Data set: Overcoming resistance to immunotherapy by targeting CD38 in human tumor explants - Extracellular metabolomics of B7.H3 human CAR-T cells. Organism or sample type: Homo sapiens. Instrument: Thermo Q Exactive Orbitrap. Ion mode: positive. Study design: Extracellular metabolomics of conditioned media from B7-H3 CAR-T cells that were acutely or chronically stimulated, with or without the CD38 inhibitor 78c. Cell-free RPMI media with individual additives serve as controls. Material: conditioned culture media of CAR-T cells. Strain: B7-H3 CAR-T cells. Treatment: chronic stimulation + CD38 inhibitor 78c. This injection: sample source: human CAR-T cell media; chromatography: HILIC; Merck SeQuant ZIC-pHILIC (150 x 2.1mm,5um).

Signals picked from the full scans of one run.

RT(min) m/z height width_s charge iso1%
9.69 178.071 5.2e5 21 - -
9.69 324.068 4.4e5 13 - -
9.69 301.151 4.1e5 18 - -
9.69 115.095 4.0e5 38 - -
9.69 308.098 3.3e5 8 - -
9.71 219.098 1.0e6 12 - -
9.71 156.084 6.0e5 13 - -
9.71 150.014 5.9e5 12 - -
9.71 197.092 3.7e5 35 - -
9.71 445.193 3.2e5 14 - -
9.73 175.119 1.7e6 18 - -
9.73 364.122 1.5e6 9 - -
9.73 342.140 1.2e6 13 - -
9.73 143.082 4.3e5 29 - -
9.75 305.146 3.5e6 12 1 12
9.75 384.115 1.5e6 10 - -
9.75 150.076 1.5e6 9 - -
9.75 311.095 9.0e5 16 - -
9.75 315.154 9.0e5 10 - -
9.75 194.085 8.8e5 70 - -
9.75 205.118 7.5e5 10 - -
9.75 399.145 6.0e5 8 - -
9.75 156.070 5.3e5 8 - -
9.75 117.066 4.8e5 13 - -
9.75 184.027 4.5e5 9 - -
9.75 115.075 4.1e5 26 - -
9.77 110.057 2.9e6 9 - -
9.77 235.129 2.3e6 10 1 10
9.77 216.063 1.7e6 10 - -
9.77 495.126 1.1e6 12 - -
9.77 252.108 4.9e5 10 - -
9.77 79.043 4.4e5 9 - -
9.77 89.071 4.0e5 73 - -
9.77 273.065 3.7e5 8 - -
9.77 188.092 3.6e5 22 - -
9.79 243.074 5.9e5 10 - -
9.79 107.047 4.2e5 9 - -
9.80 125.071 1.7e6 33 - -
9.80 148.052 9.7e5 11 - -
9.80 224.067 9.5e5 10 - -
